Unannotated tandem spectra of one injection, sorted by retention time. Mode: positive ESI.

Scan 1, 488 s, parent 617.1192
mz_values: [617.117,299.062,224.065,225.046,301.059,299.087,298.078,357.059,226.039,356.065,300.057,227.045,297.076,375.097]
intensity_values: [999,47,35,34,33,31,26,26,23,22,20,19,18,17]

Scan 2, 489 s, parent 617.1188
mz_values: [617.119,357.070,299.065,301.047,225.044,355.076,223.058,356.061,375.091,191.001,297.069,245.055,358.939,298.071]
intensity_values: [999,99,60,51,36,31,30,28,28,27,27,25,24,23]

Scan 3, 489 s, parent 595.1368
mz_values: [299.061,355.068,225.042,223.061,297.080,301.064,300.060,281.050,285.007,357.064,265.016,227.045,266.998,227.018]
intensity_values: [999,714,547,490,381,291,274,230,214,170,128,113,113,109]

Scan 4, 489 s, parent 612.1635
mz_values: [225.040,299.061,355.069,223.062,297.082,281.050,283.022,226.047,268.977,227.041,285.007,298.074,356.071,209.009]
intensity_values: [999,675,489,458,302,246,205,199,180,143,125,121,121,118]

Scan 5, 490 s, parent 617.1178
mz_values: [617.118,223.062,357.068,225.056,355.066,301.060,299.065,299.088,227.041,373.090,224.064,300.067,376.085,290.923]
intensity_values: [999,91,78,52,50,49,47,45,42,37,28,27,23,22]

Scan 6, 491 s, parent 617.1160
mz_values: [617.116,357.065,247.934,223.062,299.071,225.033,227.035,300.063,167.052,208.035,284.046,373.102,224.072,375.079]
intensity_values: [999,122,112,107,95,90,78,59,56,56,55,50,43,43]

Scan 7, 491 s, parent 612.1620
mz_values: [355.073,299.059,223.063,225.043,297.082,268.972,300.064,371.103,356.057,267.003,301.054,227.024,224.058,374.101]
intensity_values: [999,984,883,708,316,311,311,306,261,231,231,196,191,181]

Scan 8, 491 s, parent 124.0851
mz_values: [124.085,84.044]
intensity_values: [999,40]

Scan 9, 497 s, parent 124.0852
mz_values: [124.085,83.058]
intensity_values: [999,58]

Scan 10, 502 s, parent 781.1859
mz_values: [781.188,372.099,447.116,371.095,355.070,373.093,356.064,285.012,360.030,224.058,223.062,283.034,299.067,374.105]
intensity_values: [999,93,80,78,72,70,57,53,48,44,42,42,38,37]

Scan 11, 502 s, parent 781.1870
mz_values: [781.187,299.060,371.097,225.041,355.069,372.103,373.098,285.009,300.061,357.069,223.061,286.007,359.027,445.119]
intensity_values: [999,197,168,138,127,119,115,100,81,74,69,68,68,67]

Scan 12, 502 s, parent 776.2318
mz_values: [371.100,299.060,355.068,225.041,285.008,223.062,445.121,297.081,372.099,359.028,429.085,300.061,266.999,283.029]
intensity_values: [999,748,718,603,561,450,400,363,305,286,257,257,225,224]

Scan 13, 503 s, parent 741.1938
mz_values: [299.060,225.040,359.027,239.095,167.054,300.061,149.045,503.108,415.035,355.070,429.089,281.052,430.085,344.974]
intensity_values: [999,382,326,286,283,250,235,215,209,184,160,155,120,112]

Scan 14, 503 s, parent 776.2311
mz_values: [371.100,299.061,225.042,355.069,223.061,285.007,445.120,359.026,372.100,429.086,297.081,266.996,300.060,356.068]
intensity_values: [999,700,623,560,441,421,371,283,280,265,260,238,221,194]

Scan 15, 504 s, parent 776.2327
mz_values: [299.060,371.100,225.041,285.009,355.069,223.062,445.118,359.028,372.101,281.050,429.086,300.061,266.998,167.054]
intensity_values: [999,993,876,696,653,628,392,380,379,296,294,278,269,254]

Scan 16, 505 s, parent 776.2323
mz_values: [371.100,299.060,355.070,372.102,225.042,429.087,223.061,445.122,297.081,285.009,356.071,359.026,503.105,446.121]
intensity_values: [999,545,415,374,322,289,272,264,237,205,174,171,155,135]

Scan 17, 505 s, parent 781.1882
mz_values: [781.188,299.061,300.061,371.100,372.099,356.073,225.041,355.068,285.009,373.097,360.037,357.070,223.060,167.053]
intensity_values: [999,128,110,90,87,85,83,82,75,65,56,51,51,50]

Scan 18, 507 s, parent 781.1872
mz_values: [781.185,299.062,430.081,168.043,283.030,373.096,225.035,360.036,372.099,150.048,301.056,451.119,239.091,173.988]
intensity_values: [999,164,123,106,103,103,98,91,91,86,83,83,75,73]

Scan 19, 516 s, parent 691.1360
mz_values: [691.135,299.072,225.041,287.006,355.065,223.062,357.065,373.099,300.060,226.041,371.097,431.087,301.058,224.062]
intensity_values: [999,93,82,53,52,45,39,38,36,34,34,34,33,29]

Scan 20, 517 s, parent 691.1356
mz_values: [691.136,223.062,225.039,373.098,357.067,299.062,356.072,355.068,297.078,301.065,226.044,371.096,300.060,302.056]
intensity_values: [999,112,106,89,65,65,58,50,44,44,37,37,35,32]

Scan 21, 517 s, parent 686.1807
mz_values: [355.070,225.041,223.062,299.062,429.082,371.100,226.041,300.061,356.068,297.082,283.031,298.080,285.011,357.064]
intensity_values: [999,990,939,899,496,489,458,406,381,345,305,274,264,256]

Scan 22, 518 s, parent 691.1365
mz_values: [691.136,223.064,299.064,371.097,297.079,225.044,373.102,357.065,300.056,372.096,355.066,298.083,688.180,358.068]
intensity_values: [999,112,99,89,88,80,73,66,64,56,55,54,50,49]

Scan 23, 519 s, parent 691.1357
mz_values: [691.135,225.038,297.080,373.094,226.043,299.060,227.033,357.075,223.063,91.055,286.008,372.099,374.101,431.090]
intensity_values: [999,174,119,112,88,80,74,71,62,57,54,54,54,54]

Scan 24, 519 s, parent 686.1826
mz_values: [299.059,355.069,371.101,356.071,225.043,223.060,300.063,285.006,297.085,429.091,372.099,226.043,373.091,190.998]
intensity_values: [999,764,692,638,610,569,399,358,348,266,239,208,188,170]

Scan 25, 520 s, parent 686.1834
mz_values: [371.100,355.068,299.062,225.042,297.082,356.070,223.062,357.068,372.104,373.096,285.009,429.090,430.090,224.062]
intensity_values: [999,782,765,531,378,336,281,243,240,232,192,183,145,142]

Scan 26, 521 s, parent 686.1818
mz_values: [355.070,223.062,371.101,225.044,297.081,299.060,285.005,429.089,224.059,372.097,226.042,301.056,300.055,286.007]
intensity_values: [999,819,690,579,475,442,334,326,295,264,184,170,164,147]

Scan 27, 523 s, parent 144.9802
mz_values: [121.964,144.981,104.041,123.962,103.048,102.112,122.968,131.959,102.064]
intensity_values: [999,385,298,196,170,136,90,90,68]

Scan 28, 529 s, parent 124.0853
mz_values: [124.085,108.067,83.057,81.043,82.050]
intensity_values: [999,63,43,28,23]

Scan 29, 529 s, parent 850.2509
mz_values: [299.060,355.068,225.041,371.099,359.028,285.009,445.118,372.101,223.062,266.996,167.055,356.068,300.060,429.087]
intensity_values: [999,879,834,778,532,490,346,330,322,313,289,258,228,227]

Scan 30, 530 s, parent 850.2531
mz_values: [371.101,299.061,355.069,285.009,225.043,223.062,445.118,372.102,359.028,429.088,297.081,356.070,266.998,300.061]
intensity_values: [999,816,686,561,519,431,394,321,316,276,248,223,203,194]

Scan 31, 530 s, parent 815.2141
mz_values: [355.069,299.061,239.095,356.068,167.055,225.042,285.008,300.062,357.069,429.087,240.098,301.059,359.026,415.032]
intensity_values: [999,729,561,279,276,222,215,204,169,167,135,131,130,127]

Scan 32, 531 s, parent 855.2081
mz_values: [855.208,371.100,372.101,355.068,299.061,373.098,356.071,225.042,446.122,357.067,223.062,300.060,445.119,285.011]
intensity_values: [999,379,309,241,219,211,174,164,143,137,125,123,121,111]

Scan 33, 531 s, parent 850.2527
mz_values: [371.101,299.062,355.069,225.042,285.007,445.119,372.103,223.062,429.089,359.028,356.070,266.998,297.082,300.060]
intensity_values: [999,650,594,425,402,401,339,304,295,265,201,197,181,169]

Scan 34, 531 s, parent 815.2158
mz_values: [299.061,355.070,239.093,356.066,225.039,167.055,149.043,285.010,300.063,359.030,357.069,344.975,221.081,415.031]
intensity_values: [999,854,587,367,354,299,274,250,170,170,134,124,123,121]

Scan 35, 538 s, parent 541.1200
mz_values: [541.118,301.053,300.062,284.822,149.045,505.103,361.026,362.015,239.091,267.999,385.950,132.967,167.056,289.080]
intensity_values: [999,71,70,65,54,42,29,28,25,23,22,22,22,22]

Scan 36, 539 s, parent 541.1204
mz_values: [541.121,299.056,301.060,417.034,167.054,284.811,169.040,505.101,361.044,418.033,162.905,149.043,456.975,415.050]
intensity_values: [999,37,32,25,20,19,18,18,15,15,15,14,13,12]

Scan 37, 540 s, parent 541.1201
mz_values: [541.118,299.056,418.022,184.885,301.051,361.024,538.525,149.044,506.101,300.070,143.009,302.063,90.975,169.052]
intensity_values: [999,113,47,46,42,41,41,37,37,36,34,34,30,28]

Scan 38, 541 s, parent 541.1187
mz_values: [541.121,301.054,167.047,149.043,500.100,266.971,282.279,300.104,297.070,149.059,108.987,523.409,300.052,362.795]
intensity_values: [999,148,75,71,64,62,53,53,51,49,44,44,42,42]

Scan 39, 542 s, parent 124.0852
mz_values: [124.085,83.061]
intensity_values: [999,22]

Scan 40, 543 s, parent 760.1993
mz_values: [223.065,355.072,371.101,760.206,299.060,225.040,300.065,372.106,285.003,281.050,429.094,357.079,286.013,356.077]
intensity_values: [999,979,843,636,527,468,356,352,336,292,272,260,232,232]

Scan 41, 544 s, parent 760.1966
mz_values: [355.070,225.042,299.059,371.100,372.103,223.062,297.080,285.005,429.087,356.067,224.063,300.067,445.121,207.029]
intensity_values: [999,949,899,812,536,440,356,285,274,246,237,214,208,176]

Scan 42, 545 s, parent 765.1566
mz_values: [765.155,373.099,223.064,299.058,225.043,371.101,372.106,297.080,357.060,355.073,226.044,285.011,431.082,300.063]
intensity_values: [999,144,133,128,119,115,112,95,91,81,74,73,67,67]

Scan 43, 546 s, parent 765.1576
mz_values: [765.155,299.062,357.071,223.061,371.098,225.043,300.059,373.100,226.043,372.100,224.064,301.055,431.083,297.089]
intensity_values: [999,269,230,223,177,171,150,149,136,113,110,110,104,102]

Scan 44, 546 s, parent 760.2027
mz_values: [299.060,371.100,225.042,285.008,223.063,355.065,297.083,359.028,301.059,372.102,266.997,281.049,300.058,357.060]
intensity_values: [999,884,713,527,491,458,341,317,307,289,276,233,223,168]

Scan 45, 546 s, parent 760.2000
mz_values: [371.100,299.061,223.063,355.068,372.105,225.040,429.086,297.080,373.092,445.118,356.067,359.028,760.206,283.030]
intensity_values: [999,733,646,527,381,374,346,307,216,208,203,188,156,152]

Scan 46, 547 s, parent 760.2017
mz_values: [371.098,355.069,223.061,299.054,225.040,372.105,297.082,429.085,445.122,373.096,285.007,446.119,359.024,356.067]
intensity_values: [999,788,632,541,514,388,359,350,273,266,248,216,209,192]

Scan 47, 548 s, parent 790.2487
mz_values: [237.079,371.100,299.058,355.070,445.113,429.089,503.110,297.079,223.064,373.099,225.041,446.120,239.088,372.104]
intensity_values: [999,759,607,591,545,412,371,341,307,300,270,266,259,257]

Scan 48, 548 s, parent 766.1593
mz_values: [766.162,300.062,227.044,356.074,301.060,357.069,223.066,268.998,270.973,299.059,372.105,298.082,226.045,299.090]
intensity_values: [999,289,213,184,157,154,130,127,122,108,108,98,93,86]

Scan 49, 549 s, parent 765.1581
mz_values: [765.158,372.104,225.044,357.066,301.057,299.060,226.043,373.098,371.103,227.042,355.064,207.033,287.005,298.076]
intensity_values: [999,354,290,235,214,196,177,177,172,150,132,129,124,109]

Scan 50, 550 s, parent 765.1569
mz_values: [765.154,373.103,299.060,225.040,223.072,300.060,226.044,286.997,371.094,358.060,267.000,372.095,357.069,286.002]
intensity_values: [999,426,305,225,159,156,147,147,142,125,123,116,111,107]

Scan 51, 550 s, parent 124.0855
mz_values: [124.085,84.056,84.081,83.062,107.057,121.940]
intensity_values: [999,157,46,40,32,25]

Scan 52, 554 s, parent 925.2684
mz_values: [371.100,355.068,299.060,445.118,372.099,922.013,285.008,429.086,373.095,225.041,359.029,223.063,356.068,430.086]
intensity_values: [999,670,598,554,401,382,365,344,321,312,275,235,185,155]

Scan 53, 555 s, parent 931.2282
mz_values: [929.225,931.227,373.098,372.100,300.063,374.095,371.099,225.040,355.070,447.115,301.055,431.085,299.062,446.123]
intensity_values: [999,664,267,169,143,138,135,130,126,123,122,108,83,78]

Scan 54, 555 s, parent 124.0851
mz_values: [124.086,107.062,83.059,83.047]
intensity_values: [999,88,76,41]

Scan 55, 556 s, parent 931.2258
mz_values: [929.227,931.225,355.069,373.098,299.059,371.097,374.099,356.070,372.100,357.068,447.120,225.044,285.008,301.058]
intensity_values: [999,715,147,146,145,142,137,133,127,124,106,91,87,83]

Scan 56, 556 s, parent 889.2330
mz_values: [429.089,359.028,299.060,355.065,239.096,225.042,167.055,285.006,430.087,149.042,431.090,91.056,300.061,415.038]
intensity_values: [999,789,777,689,567,550,531,520,434,377,314,302,302,287]

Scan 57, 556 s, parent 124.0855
mz_values: [124.085,83.059,84.053]
intensity_values: [999,82,31]

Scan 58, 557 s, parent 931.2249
mz_values: [929.225,931.227,373.097,299.059,372.099,356.070,371.100,355.067,225.041,300.060,374.093,447.118,358.066,301.058]
intensity_values: [999,482,271,196,135,131,131,122,120,109,106,94,91,90]

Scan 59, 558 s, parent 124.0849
mz_values: [124.085,83.057,82.063]
intensity_values: [999,44,29]

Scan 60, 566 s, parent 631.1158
mz_values: [631.112,259.139,463.130,223.059,319.920,145.005,328.879,314.859,268.950,150.948,377.304,326.102]
intensity_values: [999,79,76,71,65,62,62,57,54,49,41,33]

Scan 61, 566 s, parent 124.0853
mz_values: [124.086,123.091,123.051,123.962]
intensity_values: [999,186,44,22]

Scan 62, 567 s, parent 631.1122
mz_values: [631.115,210.922,237.974,170.016,148.984,215.996,242.055,465.009,546.946,229.003,354.983,272.932,399.347,351.002]
intensity_values: [999,64,64,59,57,57,55,55,55,52,47,45,42,37]

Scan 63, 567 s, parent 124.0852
mz_values: [124.086,83.057,77.039]
intensity_values: [999,42,26]

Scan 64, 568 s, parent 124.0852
mz_values: [124.086,84.060,83.060]
intensity_values: [999,62,43]

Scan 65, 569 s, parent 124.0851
mz_values: [124.085,83.059,107.054]
intensity_values: [999,70,14]

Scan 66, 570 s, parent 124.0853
mz_values: [124.085,106.052,107.056,84.062]
intensity_values: [999,95,49,30]

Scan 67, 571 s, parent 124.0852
mz_values: [124.085,107.059,83.062]
intensity_values: [999,88,30]

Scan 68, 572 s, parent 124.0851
mz_values: [124.085,82.064,83.058]
intensity_values: [999,45,28]

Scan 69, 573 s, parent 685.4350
mz_values: [685.443,626.195,123.089,124.086,95.082,217.949,275.912,445.234,366.759,672.338,243.025,624.124,302.136]
intensity_values: [999,109,92,92,88,78,75,75,58,54,51,48,44]

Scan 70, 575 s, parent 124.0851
mz_values: [124.086,83.058,84.082]
intensity_values: [999,96,44]

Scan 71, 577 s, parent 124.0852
mz_values: [124.085,79.038]
intensity_values: [999,8]

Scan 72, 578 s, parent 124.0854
mz_values: [124.085,83.063]
intensity_values: [999,47]

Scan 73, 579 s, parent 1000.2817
mz_values: [371.099,445.119,299.059,372.103,355.068,429.089,225.040,503.106,373.099,285.006,446.125,356.070,359.025,357.068]
intensity_values: [999,571,397,354,351,280,242,238,218,210,171,144,134,128]

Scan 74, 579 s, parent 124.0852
mz_values: [124.084,83.061]
intensity_values: [999,123]

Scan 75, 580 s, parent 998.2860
mz_values: [371.100,355.068,299.061,445.116,359.028,285.009,429.086,223.060,225.042,446.123,372.098,356.069,373.095,430.085]
intensity_values: [999,555,406,372,318,289,289,269,251,231,227,201,178,164]

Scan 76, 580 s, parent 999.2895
mz_values: [371.101,445.119,299.059,355.068,225.042,429.090,359.028,373.099,372.103,285.008,446.120,300.061,430.087,267.001]
intensity_values: [999,512,497,385,305,243,237,219,213,211,200,177,175,172]

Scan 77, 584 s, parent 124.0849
mz_values: [124.085,83.058]
intensity_values: [999,51]

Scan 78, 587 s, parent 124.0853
mz_values: [124.086,84.042]
intensity_values: [999,108]

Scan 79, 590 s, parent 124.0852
mz_values: [124.086,83.057]
intensity_values: [999,28]

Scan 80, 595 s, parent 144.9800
mz_values: [121.965,123.960,131.964,133.958,132.961,98.949]
intensity_values: [999,190,152,136,42,38]

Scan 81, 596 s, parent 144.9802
mz_values: [121.964,144.979,131.957,123.960,122.966,121.944]
intensity_values: [999,126,116,101,79,59]

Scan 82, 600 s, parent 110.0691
mz_values: [110.069,93.044,92.046]
intensity_values: [999,124,53]

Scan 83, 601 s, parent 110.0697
mz_values: [110.070,87.002,96.006,100.009,83.056]
intensity_values: [999,65,51,41,40]

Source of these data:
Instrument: maXis
Method: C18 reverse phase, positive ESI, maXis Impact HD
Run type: blank
Project: HMP cultures full set
